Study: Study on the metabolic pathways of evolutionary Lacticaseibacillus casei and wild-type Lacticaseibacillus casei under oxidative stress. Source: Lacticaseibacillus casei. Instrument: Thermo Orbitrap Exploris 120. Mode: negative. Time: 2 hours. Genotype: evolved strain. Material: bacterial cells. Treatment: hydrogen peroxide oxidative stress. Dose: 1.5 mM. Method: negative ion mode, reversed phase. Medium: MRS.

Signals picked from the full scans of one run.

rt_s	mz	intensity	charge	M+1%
435	745.503	4.8e5	-	-
435	118.927	1.3e6	-	-
436	100.937	1.6e6	-	-
436	100.939	6.2e5	-	-
436	174.887	5.9e5	-	-
437	285.841	4.4e5	-	-
437	102.932	2.4e6	-	-
437	893.576	1.4e6	1	47
437	100.929	7.2e5	-	-
437	867.561	4.4e5	1	56
438	747.519	1.1e6	-	-
438	721.503	8.9e5	-	-
438	118.918	7.1e5	-	-
438	89.024	2.6e6	-	-
438	836.538	3.9e5	1	31
438	75.009	9.6e5	-	-
438	197.808	8.8e5	-	-
438	195.811	6.9e5	-	-
438	153.869	6.1e5	-	-
438	199.805	5.5e5	-	-
438	155.866	4.4e5	-	-
438	396.891	4.0e5	-	-
439	102.938	6.4e5	-	-
439	328.904	7.9e5	-	-
439	286.841	6.3e5	-	-
439	354.828	4.0e5	-	-
439	234.820	8.2e5	-	-
439	100.930	6.7e5	-	-
439	476.834	4.7e5	-	-
439	433.154	4.1e5	-	-
440	104.929	1.1e6	-	-
440	377.273	1.1e6	1	22
440	260.916	9.0e5	-	-
440	835.534	7.6e5	-	-
440	645.326	4.3e5	1	30
440	116.922	6.0e5	-	-
440	138.890	3.8e5	-	-
441	408.847	1.0e6	-	-
441	410.842	8.3e5	1	13
441	130.940	6.3e5	-	-
441	558.773	5.3e5	1	19
441	556.778	5.2e5	-	-
441	182.900	4.0e5	-	-
441	148.939	1.4e6	-	-
441	638.716	8.5e5	1	20
441	636.721	6.0e5	1	20
441	480.757	5.4e5	1	15
441	150.934	4.9e5	-	-
441	196.922	4.5e5	-	-
441	478.761	4.1e5	-	-
441	490.786	2.9e6	1	12
441	488.790	2.4e6	1	9
441	344.851	2.3e6	1	10
441	332.827	1.6e6	1	8
441	330.831	1.6e6	-	-
441	296.870	5.1e5	-	-
441	494.779	5.0e5	-	-
441	150.916	4.8e5	-	-
442	104.929	1.8e6	-	-
442	366.784	1.6e6	1	15
442	130.940	7.3e5	-	-
442	440.785	6.7e5	1	16
442	362.875	6.7e5	1	31
442	516.710	6.0e5	-	-
442	337.862	6.0e5	-	-
442	514.715	5.3e5	1	22
442	298.865	4.7e5	-	-
442	90.934	4.3e5	-	-
442	118.927	1.5e6	-	-
442	189.932	4.6e5	-	-
442	370.776	4.4e5	1	22
442	114.934	3.1e6	-	-
442	136.895	9.5e5	-	-
442	711.401	5.3e5	2	64
442	220.849	8.2e5	-	-
442	118.933	6.4e5	-	-
442	187.942	4.7e5	-	-
442	732.402	4.1e5	2	53
442	466.710	3.8e5	1	29
443	174.864	3.3e6	-	-
443	176.859	1.3e6	-	-
443	231.932	2.0e6	-	-
443	923.506	1.4e6	1	43
443	731.399	1.1e6	2	72
443	132.923	9.7e5	-	-
443	208.825	9.2e5	-	-
443	709.328	5.4e5	2	71
443	210.821	4.9e5	-	-
443	98.939	2.9e6	-	-
443	320.775	4.6e5	-	-
443	700.323	4.4e5	2	79
444	118.933	9.5e5	-	-
444	128.035	8.6e5	-	-
444	717.381	5.2e5	1	53
444	274.789	4.3e5	1	29
444	324.882	5.7e5	-	-
444	322.887	1.3e6	-	-
444	348.812	7.1e5	1	17
444	101.024	6.9e5	-	-
444	116.921	5.9e5	-	-
444	100.930	3.9e5	-	-
444	146.961	7.5e5	-	-
445	304.914	1.2e6	-	-
445	300.806	8.8e5	-	-
445	200.881	5.6e5	-	-
445	297.153	5.2e5	-	-
445	274.882	4.0e5	-	-
445	318.817	1.4e6	1	24
445	330.840	3.8e5	-	-
445	164.927	6.8e5	-	-
445	205.840	5.8e5	-	-
445	247.886	4.7e5	1	16
446	170.833	1.6e6	-	-
446	172.830	1.0e6	-	-
446	91.004	7.0e5	-	-
446	236.858	6.9e5	-	-
446	207.837	6.3e5	-	-
446	191.946	4.7e5	-	-
446	168.836	8.2e5	-	-
446	129.019	8.8e5	-	-
446	137.892	4.0e5	-	-
446	132.900	5.7e5	-	-
446	290.854	3.9e5	-	-
447	75.009	1.7e6	-	-
447	153.869	1.1e6	-	-
447	257.857	7.0e5	-	-
447	136.892	2.7e6	-	-
447	135.895	1.1e6	-	-
447	155.866	7.4e5	-	-
447	390.747	5.1e5	1	37
447	169.834	4.3e5	-	-
447	310.747	4.0e5	1	35
447	253.794	1.1e6	1	26
447	241.793	1.1e6	-	-
447	243.790	8.4e5	-	-
448	277.770	2.3e6	1	16
448	281.764	8.1e5	-	-
448	308.750	6.2e5	-	-
448	301.727	4.5e5	-	-
448	344.716	4.1e5	-	-
448	293.741	3.9e5	-	-
448	339.724	3.8e5	-	-
448	256.846	1.6e6	-	-
448	199.851	1.5e6	1	25
448	161.914	7.4e5	-	-
448	237.817	6.7e5	-	-
448	397.707	4.7e5	-	-
448	238.836	4.2e5	-	-
448	357.782	4.0e5	-	-
448	232.825	7.1e5	-	-
448	438.686	4.8e5	-	-
448	222.830	3.8e5	-	-
448	236.817	2.8e6	-	-
448	218.853	2.8e6	1	6
448	399.701	2.0e6	-	-
448	235.820	1.9e6	-	-
448	314.785	9.7e5	-	-
448	338.761	7.6e5	-	-
448	88.004	5.1e5	-	-
449	341.719	1.9e6	1	27
449	299.776	1.5e6	-	-
449	201.859	1.1e6	-	-
449	400.702	9.7e5	1	43
449	441.644	8.1e5	1	39
449	198.864	5.6e5	-	-
449	244.849	5.0e5	-	-
449	416.704	1.5e6	1	45
449	128.035	9.7e5	-	-
449	300.776	5.5e5	-	-
449	119.035	5.3e5	-	-
449	135.971	3.9e5	-	-
449	261.851	1.1e6	1	17
450	162.982	9.3e5	-	-
450	91.004	1.1e6	-	-
450	75.009	2.0e6	-	-
450	101.024	1.4e6	-	-
451	84.991	3.9e5	-	-
453	87.009	1.7e6	-	-
453	101.934	1.1e6	-	-
453	129.056	4.8e5	1	12
453	129.936	5.1e5	-	-
453	87.009	1.8e6	-	-
453	116.035	4.1e5	-	-
454	91.004	9.9e5	-	-
454	255.822	4.2e5	-	-
454	119.908	6.9e5	-	-
454	96.960	5.3e5	-	-
455	75.009	2.4e6	-	-
455	112.986	2.5e6	-	-
455	163.897	6.6e5	-	-
455	131.035	4.2e5	-	-
455	129.056	4.6e5	-	-
456	87.009	1.9e6	-	-
456	257.819	4.4e5	-	-
456	96.970	1.1e6	-	-
457	129.936	5.7e5	-	-
457	173.926	5.6e5	-	-
457	129.056	4.3e5	-	-
457	87.009	2.0e6	-	-
457	117.019	8.0e5	-	-
458	118.927	4.5e5	-	-
458	87.009	2.0e6	-	-
458	119.908	6.7e5	-	-
458	101.934	3.8e5	-	-
459	129.019	6.6e5	-	-
459	129.056	4.9e5	-	-
459	91.004	1.2e6	-	-
460	96.960	6.2e5	-	-
460	129.056	5.1e5	-	-
460	131.035	4.6e5	-	-
460	117.019	8.0e5	-	-
461	131.035	4.5e5	-	-
461	118.927	3.9e5	-	-
461	129.056	5.0e5	-	-
462	96.960	7.6e5	-	-
462	87.009	2.1e6	-	-
463	91.004	1.2e6	-	-
463	129.056	5.5e5	-	-
464	127.870	8.0e5	-	-
464	75.009	2.6e6	-	-
464	96.960	9.0e5	-	-
465	119.908	4.6e5	-	-
466	129.019	6.3e5	-	-
466	88.004	4.8e5	-	-
467	127.870	8.1e5	-	-
467	87.009	2.4e6	-	-
467	117.019	8.1e5	-	-
469	129.019	6.1e5	-	-
470	129.019	6.2e5	-	-
471	91.004	1.3e6	-	-
472	88.004	5.1e5	-	-
474	129.019	6.1e5	-	-
474	125.873	1.4e6	-	-
474	122.025	4.0e5	1	10
475	146.939	1.2e6	-	-
475	117.929	7.2e5	-	-
477	129.019	5.7e5	-	-
477	117.929	6.5e5	-	-
479	91.004	1.2e6	-	-
479	102.949	4.7e5	-	-
